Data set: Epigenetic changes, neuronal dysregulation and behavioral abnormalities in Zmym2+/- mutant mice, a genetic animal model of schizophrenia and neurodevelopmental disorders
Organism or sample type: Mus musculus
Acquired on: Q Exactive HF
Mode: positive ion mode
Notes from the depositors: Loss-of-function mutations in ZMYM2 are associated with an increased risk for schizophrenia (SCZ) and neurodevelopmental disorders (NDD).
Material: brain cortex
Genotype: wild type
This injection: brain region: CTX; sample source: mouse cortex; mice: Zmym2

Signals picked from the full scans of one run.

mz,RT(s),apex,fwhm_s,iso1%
566.551,113,2.1e7,3,44
548.541,113,7.3e6,3,41
214.090,114,7.0e6,8,-
338.342,116,7.7e7,3,24
675.676,116,3.7e6,3,54
228.196,116,3.4e7,4,14
244.191,116,2.2e7,3,14
208.170,116,9.5e6,4,14
198.186,116,7.9e6,2,13
209.154,116,6.6e6,2,14
191.143,116,3.9e6,2,12
226.180,116,5.8e7,2,14
124.087,116,6.8e6,3,-
370.259,118,5.9e6,3,22
124.087,119,6.9e6,1,-
124.087,119,7.0e6,4,-
214.090,120,6.5e6,2,-
760.629,120,5.0e6,2,52
352.321,120,4.5e6,3,23
537.536,120,3.6e6,2,36
774.609,121,6.6e6,2,49
228.196,121,1.4e7,2,-
313.274,121,6.8e6,3,20
228.196,122,2.9e7,2,14
244.191,122,8.0e6,2,-
214.090,125,1.2e7,3,-
214.090,128,6.2e6,2,-
124.087,129,5.2e6,2,-
214.090,131,6.0e6,5,-
124.087,133,7.0e6,5,-
228.196,133,4.0e6,5,-
124.087,135,7.8e6,3,-
564.535,136,3.7e6,6,37
124.087,136,9.4e6,3,-
214.090,137,5.8e6,7,-
124.087,139,1.0e7,3,-
214.090,142,5.4e6,2,-
124.087,142,1.1e7,4,7
214.090,145,5.4e6,2,-
124.087,146,1.2e7,3,-
